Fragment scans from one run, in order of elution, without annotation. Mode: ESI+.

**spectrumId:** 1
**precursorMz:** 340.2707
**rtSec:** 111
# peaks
43.000 / 94
57.070 / 143
59.050 / 94
69.074 / 143
83.086 / 143
93.072 / 94
95.091 / 143
96.084 / 376
97.109 / 94
100.059 / 94
113.114 / 188
114.098 / 363
115.079 / 188
136.064 / 143
209.167 / 999
226.202 / 417
227.182 / 587
322.263 / 954

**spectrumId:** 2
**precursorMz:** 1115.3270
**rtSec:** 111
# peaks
60.989 / 89
67.026 / 89
135.154 / 89
142.172 / 89
184.078 / 757
200.065 / 89
236.090 / 89
244.055 / 89
257.232 / 89
327.661 / 89
383.223 / 89
394.882 / 89
440.885 / 89
452.717 / 89
453.701 / 89
549.510 / 901
690.539 / 999
1115.329 / 727

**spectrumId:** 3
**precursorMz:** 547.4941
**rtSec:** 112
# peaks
67.055 / 216
69.075 / 108
78.934 / 216
81.073 / 216
83.913 / 108
97.098 / 108
109.104 / 108
111.117 / 216
136.997 / 108
137.140 / 108
138.920 / 108
191.951 / 108
195.170 / 108
211.239 / 108
214.843 / 108
237.229 / 324
375.836 / 216
547.495 / 999

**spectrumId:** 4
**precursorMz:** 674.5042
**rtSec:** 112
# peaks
71.074 / 49
74.049 / 49
79.065 / 49
86.096 / 49
97.094 / 49
112.984 / 49
113.921 / 49
123.024 / 49
137.112 / 49
174.083 / 49
184.080 / 999
307.722 / 49
310.323 / 49
310.841 / 49
315.317 / 49
533.473 / 246
547.495 / 197
674.512 / 266

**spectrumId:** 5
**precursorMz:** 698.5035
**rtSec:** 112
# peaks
184.082 / 110
547.499 / 999
688.516 / 78
698.508 / 135

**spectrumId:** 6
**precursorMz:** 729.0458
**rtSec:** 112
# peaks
86.098 / 39
146.983 / 31
184.082 / 999
185.080 / 87
669.477 / 39
670.477 / 69
698.501 / 46
726.503 / 31

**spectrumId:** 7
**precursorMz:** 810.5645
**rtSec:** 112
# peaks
184.082 / 999
185.088 / 56
186.083 / 42
262.058 / 130
264.119 / 42
669.572 / 56
728.543 / 111
729.560 / 166
730.585 / 94
792.572 / 56

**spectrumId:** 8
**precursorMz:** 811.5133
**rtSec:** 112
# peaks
160.146 / 95
161.844 / 95
183.107 / 47
184.076 / 999
185.084 / 275
186.085 / 142
187.994 / 47
262.060 / 189
263.062 / 95
299.231 / 95
338.976 / 95
547.051 / 95
652.560 / 95
670.590 / 95
726.541 / 347
730.562 / 95
731.596 / 95
793.533 / 95

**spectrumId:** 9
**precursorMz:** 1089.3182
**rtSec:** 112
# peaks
262.058 / 78
271.022 / 78
275.130 / 78
291.846 / 78
292.348 / 78
293.784 / 78
302.239 / 78
303.677 / 78
726.541 / 155
732.580 / 155
754.558 / 155
793.593 / 155
811.653 / 674
999.295 / 155
1021.874 / 155
1038.252 / 155
1065.600 / 155
1089.311 / 999

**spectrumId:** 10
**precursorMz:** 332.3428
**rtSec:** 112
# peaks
43.951 / 153
57.075 / 153
58.066 / 763
61.008 / 153
91.056 / 999
108.079 / 153
122.083 / 153
153.908 / 153
240.278 / 952
243.827 / 153
254.028 / 153
267.236 / 153
268.904 / 153
284.299 / 153
298.736 / 153
302.192 / 153
310.185 / 153
312.001 / 153

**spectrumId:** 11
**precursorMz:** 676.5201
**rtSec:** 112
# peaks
184.080 / 999
676.521 / 337

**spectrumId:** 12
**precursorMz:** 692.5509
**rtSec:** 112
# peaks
184.080 / 999
692.552 / 425

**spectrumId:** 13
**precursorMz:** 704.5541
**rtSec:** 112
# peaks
184.080 / 999
704.553 / 654

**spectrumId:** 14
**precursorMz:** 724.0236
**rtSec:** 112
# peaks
184.080 / 615
704.553 / 999

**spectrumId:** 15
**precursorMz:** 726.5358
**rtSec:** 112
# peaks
86.096 / 24
146.985 / 34
184.078 / 26
521.485 / 16
543.458 / 53
667.460 / 191
726.537 / 999

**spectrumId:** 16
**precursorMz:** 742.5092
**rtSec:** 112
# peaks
86.095 / 48
146.986 / 38
162.963 / 110
184.078 / 356
476.322 / 38
521.479 / 29
543.458 / 50
559.504 / 29
601.535 / 865
667.446 / 189
683.421 / 300
726.526 / 833
732.584 / 38
742.508 / 999

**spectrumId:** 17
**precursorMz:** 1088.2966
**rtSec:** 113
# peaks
184.082 / 169
194.113 / 56
198.825 / 56
205.851 / 56
226.138 / 56
227.273 / 56
237.149 / 56
238.252 / 56
248.275 / 56
254.997 / 56
320.021 / 56
443.769 / 113
601.532 / 604
611.503 / 113
683.429 / 459
742.508 / 999
764.636 / 113
1088.304 / 424

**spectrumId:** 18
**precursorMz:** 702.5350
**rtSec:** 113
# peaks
184.080 / 999
702.537 / 535

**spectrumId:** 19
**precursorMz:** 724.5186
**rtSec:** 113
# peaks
86.104 / 34
184.082 / 999
361.294 / 34
450.312 / 46
476.335 / 46
478.346 / 34
541.448 / 57
561.514 / 131
583.494 / 34
610.416 / 34
665.447 / 173
702.533 / 970

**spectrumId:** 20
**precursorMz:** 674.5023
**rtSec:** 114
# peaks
184.078 / 999
533.469 / 137
664.508 / 49
674.497 / 329

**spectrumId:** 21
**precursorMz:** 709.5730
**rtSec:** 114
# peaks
184.078 / 955
185.082 / 476
186.085 / 370
187.086 / 110
674.523 / 32
692.508 / 66
709.568 / 999

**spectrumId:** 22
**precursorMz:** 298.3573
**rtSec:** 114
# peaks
61.011 / 59
74.099 / 131
75.029 / 36
136.066 / 999
298.359 / 809

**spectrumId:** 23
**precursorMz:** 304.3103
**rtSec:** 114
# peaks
58.066 / 271
91.056 / 999
212.246 / 497
256.277 / 33
298.357 / 41
304.314 / 470

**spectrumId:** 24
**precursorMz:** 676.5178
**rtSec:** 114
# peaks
184.080 / 999
676.521 / 342

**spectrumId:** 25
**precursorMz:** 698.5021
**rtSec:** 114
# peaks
184.080 / 999
515.440 / 58
639.416 / 104
676.517 / 488
698.497 / 401

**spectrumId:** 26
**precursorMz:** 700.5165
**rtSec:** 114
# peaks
86.098 / 70
146.983 / 87
184.078 / 174
495.457 / 35
517.443 / 87
641.443 / 260
698.512 / 18
700.516 / 999

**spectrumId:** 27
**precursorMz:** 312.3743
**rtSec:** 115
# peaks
57.069 / 500
59.048 / 500
60.086 / 999
93.057 / 500
97.864 / 500
131.046 / 500
150.126 / 500
161.063 / 500
162.839 / 500
182.059 / 500
184.828 / 500
203.152 / 500
205.072 / 500
218.081 / 500
231.286 / 500
236.907 / 500
267.055 / 500
278.120 / 500

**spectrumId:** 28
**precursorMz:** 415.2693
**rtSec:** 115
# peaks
70.067 / 265
86.099 / 177
98.981 / 88
132.949 / 88
134.083 / 353
136.066 / 88
141.103 / 442
157.139 / 177
162.888 / 88
164.854 / 177
169.100 / 999
175.201 / 88
184.086 / 88
229.162 / 177
247.169 / 265
282.201 / 177
300.202 / 177
312.382 / 353

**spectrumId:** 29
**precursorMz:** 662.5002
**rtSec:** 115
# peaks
184.078 / 234
237.231 / 36
280.273 / 36
300.202 / 36
311.280 / 36
521.479 / 999
662.499 / 95

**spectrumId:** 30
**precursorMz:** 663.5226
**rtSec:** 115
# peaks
184.082 / 89
495.294 / 59
521.482 / 482
522.481 / 999
551.333 / 119
607.420 / 242

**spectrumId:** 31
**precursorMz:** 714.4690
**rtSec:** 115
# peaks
146.985 / 49
184.082 / 100
509.459 / 37
531.462 / 37
547.495 / 999
573.506 / 638
655.443 / 90

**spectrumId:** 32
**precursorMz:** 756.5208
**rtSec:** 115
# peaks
184.082 / 999
262.060 / 34
573.492 / 72
714.526 / 31

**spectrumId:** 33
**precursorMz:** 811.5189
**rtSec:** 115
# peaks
184.076 / 382
185.080 / 58
262.049 / 58
615.524 / 38
670.572 / 58
697.458 / 58
726.522 / 129
756.575 / 999

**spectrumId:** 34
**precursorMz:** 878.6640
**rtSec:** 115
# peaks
184.082 / 602
298.022 / 201
318.166 / 201
345.658 / 201
441.168 / 201
508.362 / 201
526.497 / 201
714.282 / 201
726.515 / 602
732.558 / 201
754.577 / 201
756.544 / 201
758.598 / 201
768.800 / 201
779.601 / 401
780.590 / 201
811.645 / 999
860.612 / 401

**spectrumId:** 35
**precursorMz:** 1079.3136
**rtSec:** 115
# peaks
186.888 / 250
194.920 / 250
219.025 / 250
242.823 / 250
246.260 / 250
262.192 / 250
267.822 / 250
281.107 / 250
307.690 / 250
308.677 / 250
319.719 / 250
700.527 / 500
726.553 / 999
727.534 / 500
728.531 / 500
754.554 / 500
878.665 / 500
925.608 / 500

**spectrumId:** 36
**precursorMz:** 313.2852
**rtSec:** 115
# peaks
57.072 / 333
60.079 / 333
71.083 / 333
73.067 / 333
84.083 / 333
85.110 / 333
85.975 / 333
89.040 / 333
91.056 / 999
97.083 / 333
134.878 / 333
136.069 / 999
141.102 / 333
152.895 / 333
171.858 / 333
210.138 / 333
224.078 / 333
227.917 / 333

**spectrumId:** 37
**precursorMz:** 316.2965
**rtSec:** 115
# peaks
55.057 / 250
60.047 / 999
60.973 / 250
67.055 / 749
69.073 / 250
70.067 / 250
88.070 / 250
91.045 / 250
94.907 / 250
98.856 / 250
118.952 / 250
135.117 / 250
152.009 / 250
157.082 / 749
159.098 / 250
256.111 / 749
280.278 / 749
313.373 / 749

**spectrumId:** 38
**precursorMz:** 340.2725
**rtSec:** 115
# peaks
68.049 / 99
69.073 / 99
70.063 / 99
71.089 / 99
83.082 / 99
94.067 / 99
96.087 / 398
97.066 / 99
101.038 / 99
113.111 / 398
114.093 / 497
136.072 / 199
209.167 / 833
226.204 / 298
227.184 / 398
228.163 / 199
322.265 / 999
340.276 / 971

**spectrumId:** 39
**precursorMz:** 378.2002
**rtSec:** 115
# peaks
56.049 / 157
74.061 / 999
116.076 / 471
126.060 / 314
134.089 / 629
135.087 / 314
139.097 / 314
142.841 / 157
167.115 / 157
179.094 / 157
181.104 / 314
183.082 / 157
199.118 / 314
217.132 / 314
235.126 / 314
280.139 / 314
300.166 / 314
340.268 / 314

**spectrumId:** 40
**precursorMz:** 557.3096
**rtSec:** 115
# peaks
62.921 / 333
83.071 / 333
90.029 / 333
92.977 / 333
95.087 / 666
98.988 / 666
133.108 / 666
155.007 / 333
167.035 / 333
173.142 / 666
178.113 / 333
187.911 / 333
197.132 / 333
199.122 / 333
293.235 / 666
338.947 / 666
385.294 / 999
476.178 / 666

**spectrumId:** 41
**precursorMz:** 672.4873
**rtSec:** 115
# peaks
94.083 / 200
97.894 / 200
114.012 / 200
116.906 / 200
146.956 / 200
160.978 / 200
161.208 / 200
168.105 / 200
184.084 / 599
227.182 / 400
369.420 / 200
372.226 / 200
376.463 / 200
385.289 / 400
450.882 / 200
459.485 / 200
468.424 / 200
672.488 / 999

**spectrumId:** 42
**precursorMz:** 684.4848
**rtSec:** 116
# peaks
110.989 / 105
147.046 / 105
164.012 / 105
184.078 / 210
221.093 / 315
238.860 / 105
267.023 / 105
275.277 / 105
281.064 / 210
295.108 / 105
296.963 / 105
309.124 / 105
341.036 / 315
355.086 / 315
429.102 / 999
489.074 / 210
543.458 / 210
641.425 / 210

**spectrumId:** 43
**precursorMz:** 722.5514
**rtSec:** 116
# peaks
56.050 / 61
77.980 / 61
86.100 / 61
89.065 / 61
121.077 / 61
124.999 / 61
133.894 / 61
151.926 / 61
165.817 / 61
184.082 / 999
185.080 / 653
186.085 / 243
249.950 / 61
286.012 / 61
295.115 / 61
355.089 / 61
359.741 / 61
543.445 / 121

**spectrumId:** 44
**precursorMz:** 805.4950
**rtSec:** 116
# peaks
66.888 / 48
86.100 / 95
100.968 / 48
133.111 / 48
134.109 / 48
184.082 / 999
185.082 / 190
221.112 / 48
236.239 / 48
241.838 / 48
301.895 / 48
313.000 / 48
339.307 / 48
381.812 / 48
532.149 / 95
709.183 / 95
722.580 / 291
746.526 / 95

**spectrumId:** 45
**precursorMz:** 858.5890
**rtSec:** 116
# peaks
62.038 / 136
62.908 / 136
67.934 / 136
96.903 / 136
102.075 / 136
184.082 / 271
203.016 / 136
253.907 / 136
293.873 / 136
327.689 / 136
359.869 / 136
376.163 / 136
391.790 / 136
403.168 / 271
415.832 / 136
761.519 / 271
805.590 / 999
840.586 / 271

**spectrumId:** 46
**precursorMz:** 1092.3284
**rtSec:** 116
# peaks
150.966 / 400
176.819 / 200
178.216 / 200
196.170 / 200
200.232 / 200
205.958 / 200
245.068 / 400
394.295 / 400
678.540 / 400
692.922 / 400
726.518 / 999
727.549 / 400
752.552 / 400
755.577 / 400
858.651 / 400
869.922 / 400
926.314 / 400
981.115 / 400

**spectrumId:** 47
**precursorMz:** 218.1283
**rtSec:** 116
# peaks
55.056 / 32
58.998 / 32
91.061 / 32
118.069 / 87
120.048 / 32
128.051 / 32
130.071 / 64
145.081 / 999
146.073 / 32
147.063 / 166
157.082 / 114
173.081 / 32

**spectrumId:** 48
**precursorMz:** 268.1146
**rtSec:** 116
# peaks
59.051 / 115
70.059 / 115
73.030 / 230
81.919 / 115
82.048 / 115
84.064 / 115
91.057 / 115
98.057 / 230
118.069 / 115
123.075 / 115
125.090 / 115
128.048 / 115
131.075 / 115
136.064 / 999
140.037 / 115
145.082 / 461
146.061 / 115
223.982 / 230

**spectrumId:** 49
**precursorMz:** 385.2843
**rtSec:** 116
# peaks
85.098 / 500
98.988 / 999
115.061 / 500
133.094 / 500
147.073 / 500
175.062 / 999
180.112 / 500
217.202 / 500
227.896 / 500
259.949 / 500
270.065 / 500
270.760 / 500
293.206 / 500
295.219 / 500
328.162 / 500
350.977 / 500
375.158 / 500
385.283 / 500

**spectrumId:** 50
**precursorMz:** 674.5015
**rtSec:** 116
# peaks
184.076 / 999
533.479 / 68

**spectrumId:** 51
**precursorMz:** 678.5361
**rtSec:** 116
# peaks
184.080 / 999
678.537 / 453

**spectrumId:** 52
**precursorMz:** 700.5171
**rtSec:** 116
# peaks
184.082 / 867
641.436 / 106
678.533 / 999
700.516 / 337

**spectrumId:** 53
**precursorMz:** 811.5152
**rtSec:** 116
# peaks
44.028 / 51
58.976 / 51
60.071 / 51
80.929 / 51
86.100 / 51
125.007 / 51
169.976 / 51
184.078 / 821
185.080 / 154
186.083 / 102
188.096 / 51
262.060 / 102
263.067 / 102
670.601 / 102
726.522 / 430
758.597 / 102
776.601 / 999
811.521 / 254

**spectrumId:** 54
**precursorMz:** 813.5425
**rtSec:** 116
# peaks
84.084 / 115
113.960 / 115
116.894 / 115
184.080 / 999
185.082 / 344
186.085 / 115
222.742 / 115
238.853 / 115
241.222 / 115
279.847 / 115
361.299 / 229
362.291 / 229
672.593 / 344
726.534 / 344
728.543 / 573
754.546 / 229
793.593 / 229
811.645 / 737

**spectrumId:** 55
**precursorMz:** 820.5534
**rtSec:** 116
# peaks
59.912 / 109
80.948 / 109
134.999 / 109
174.020 / 109
184.080 / 999
228.138 / 109
245.090 / 109
249.837 / 109
263.053 / 109
392.158 / 109
498.063 / 109
511.984 / 109
542.525 / 109
573.438 / 109
575.510 / 109
679.584 / 543
802.562 / 435
813.628 / 435

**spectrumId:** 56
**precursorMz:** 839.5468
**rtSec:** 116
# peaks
47.064 / 200
73.063 / 200
119.926 / 200
164.207 / 200
184.078 / 999
185.088 / 200
202.764 / 200
233.259 / 200
251.009 / 200
262.067 / 200
291.791 / 200
303.036 / 200
698.627 / 399
700.512 / 399
754.577 / 999
802.562 / 399
820.638 / 399
821.568 / 399

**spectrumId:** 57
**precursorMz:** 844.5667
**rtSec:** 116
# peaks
75.045 / 333
91.881 / 333
184.072 / 333
209.959 / 333
222.275 / 333
345.188 / 666
354.202 / 333
475.537 / 333
537.235 / 333
638.410 / 333
666.901 / 333
680.610 / 333
698.490 / 333
698.612 / 333
703.595 / 666
754.581 / 666
826.631 / 666
839.600 / 999

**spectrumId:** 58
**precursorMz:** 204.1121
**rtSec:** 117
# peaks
44.055 / 158
54.987 / 158
57.993 / 158
58.996 / 315
81.076 / 315
84.048 / 158
86.992 / 473
90.045 / 158
95.059 / 158
96.046 / 158
105.061 / 158
130.071 / 315
131.078 / 473
132.052 / 315
133.051 / 999
158.077 / 315
159.070 / 315
183.097 / 315

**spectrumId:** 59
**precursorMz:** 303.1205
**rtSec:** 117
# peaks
59.064 / 333
66.891 / 333
69.020 / 333
79.092 / 333
100.112 / 333
113.039 / 333
116.037 / 333
119.069 / 333
124.136 / 333
131.068 / 666
133.045 / 666
141.067 / 666
159.095 / 333
160.055 / 333
170.053 / 333
171.088 / 333
214.107 / 999
285.103 / 999

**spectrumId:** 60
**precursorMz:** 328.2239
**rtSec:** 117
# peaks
57.070 / 999
69.070 / 500
70.029 / 500
98.989 / 749
111.069 / 250
134.062 / 500
135.043 / 500
137.021 / 250
138.061 / 250
140.105 / 250
156.062 / 500
180.069 / 749
184.148 / 500
196.178 / 749
208.148 / 500
209.116 / 500
254.144 / 749
310.227 / 500

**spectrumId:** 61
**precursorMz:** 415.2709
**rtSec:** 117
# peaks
70.067 / 340
86.098 / 160
87.068 / 32
99.132 / 32
116.079 / 64
134.084 / 208
135.881 / 32
141.105 / 352
157.137 / 64
169.103 / 999
185.138 / 64
229.160 / 160
247.176 / 128
254.194 / 64
282.194 / 128
300.214 / 96
397.261 / 64
415.273 / 96

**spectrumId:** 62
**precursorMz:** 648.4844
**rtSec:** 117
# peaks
40.949 / 35
86.099 / 70
113.952 / 35
117.093 / 35
133.110 / 35
136.135 / 35
145.137 / 35
169.107 / 105
177.119 / 70
184.080 / 999
229.158 / 35
287.159 / 35
305.161 / 35
392.436 / 35
465.126 / 35
507.456 / 105
515.980 / 35
631.356 / 105

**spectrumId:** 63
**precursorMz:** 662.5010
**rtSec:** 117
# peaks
44.050 / 42
184.078 / 274
280.268 / 42
521.475 / 999
662.492 / 95

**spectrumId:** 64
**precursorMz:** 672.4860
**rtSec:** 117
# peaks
86.099 / 54
133.852 / 54
140.900 / 54
163.083 / 54
184.078 / 530
189.980 / 108
200.089 / 54
237.223 / 54
298.354 / 54
381.779 / 54
382.189 / 54
395.384 / 54
427.281 / 54
436.082 / 54
442.719 / 54
521.479 / 999
613.395 / 161
672.488 / 345

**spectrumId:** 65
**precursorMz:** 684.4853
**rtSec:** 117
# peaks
73.054 / 74
119.047 / 74
164.020 / 221
184.076 / 147
207.053 / 74
208.830 / 74
221.105 / 295
281.071 / 147
295.115 / 221
341.041 / 295
355.083 / 476
415.053 / 147
423.692 / 147
429.111 / 999
543.461 / 147
641.439 / 147
672.488 / 295
684.495 / 295

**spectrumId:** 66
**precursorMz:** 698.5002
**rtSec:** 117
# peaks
86.102 / 67
146.990 / 33
164.007 / 33
169.005 / 33
184.078 / 203
221.093 / 67
244.011 / 33
295.106 / 33
321.229 / 33
355.083 / 33
369.155 / 33
389.110 / 33
395.862 / 33
429.096 / 67
515.424 / 264
639.426 / 195
684.491 / 67
698.493 / 999

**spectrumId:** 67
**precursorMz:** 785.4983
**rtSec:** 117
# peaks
184.080 / 999
185.082 / 163
639.440 / 39
644.536 / 64
698.482 / 106
700.515 / 101
727.545 / 39

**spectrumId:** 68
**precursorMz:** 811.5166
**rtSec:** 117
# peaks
69.965 / 34
85.011 / 34
86.100 / 34
92.101 / 34
162.877 / 34
184.078 / 676
185.082 / 135
186.074 / 34
262.053 / 68
263.064 / 68
362.286 / 68
644.568 / 102
670.572 / 68
700.527 / 169
726.545 / 373
753.543 / 68
785.620 / 999
793.585 / 68

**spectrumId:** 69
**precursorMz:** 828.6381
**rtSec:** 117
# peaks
42.024 / 138
127.905 / 138
131.060 / 138
184.084 / 552
185.088 / 138
236.922 / 138
271.904 / 138
288.220 / 138
354.980 / 138
379.449 / 138
418.312 / 138
485.252 / 276
595.344 / 276
726.534 / 414
730.592 / 276
769.509 / 276
810.640 / 414
811.657 / 999

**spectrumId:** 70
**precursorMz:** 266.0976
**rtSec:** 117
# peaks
45.951 / 65
48.913 / 65
75.988 / 65
78.990 / 65
80.891 / 65
85.032 / 65
87.046 / 65
89.049 / 65
100.062 / 65
101.061 / 65
128.075 / 65
131.041 / 65
135.035 / 65
136.066 / 999
137.166 / 65
161.033 / 65
204.123 / 65
223.990 / 130

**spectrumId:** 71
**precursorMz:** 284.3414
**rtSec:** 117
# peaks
41.041 / 15
43.055 / 30
57.074 / 15
60.085 / 61
71.089 / 30
76.045 / 15
81.043 / 15
83.085 / 15
85.104 / 15
95.082 / 15
97.102 / 15
109.069 / 30
136.067 / 61
149.065 / 30
183.088 / 30
210.079 / 45
266.100 / 30
284.342 / 999

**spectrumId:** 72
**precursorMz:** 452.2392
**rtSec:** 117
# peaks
86.099 / 222
98.056 / 111
120.085 / 864
133.092 / 222
136.064 / 222
146.071 / 111
147.087 / 111
194.220 / 111
201.182 / 111
203.136 / 111
264.123 / 111
271.052 / 111
279.194 / 111
284.346 / 999
288.046 / 222
317.199 / 111
337.660 / 111
384.798 / 111

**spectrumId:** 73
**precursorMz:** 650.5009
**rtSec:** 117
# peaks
184.078 / 999
650.501 / 219

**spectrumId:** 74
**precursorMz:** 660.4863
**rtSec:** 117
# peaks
184.076 / 999
224.087 / 37
237.231 / 37
251.109 / 37
252.246 / 37
268.223 / 37
311.267 / 37
358.072 / 37
382.279 / 37
390.878 / 37
391.081 / 37
399.216 / 37
410.436 / 37
442.403 / 37
452.298 / 37
517.705 / 37
519.449 / 512
650.515 / 376

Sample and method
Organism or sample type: Homo sapiens
Acquired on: ABI Sciex 6600 TripleTOF
Material: breast cancer cells
Strain: MCF-7
Genotype: YEATS7 knockdown
Sample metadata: chromatography: Reversed phase; ACQUITY UPLC BEH Amide (100 x 2.1mm,1.7um); sample source: MCF-7 cell
Title: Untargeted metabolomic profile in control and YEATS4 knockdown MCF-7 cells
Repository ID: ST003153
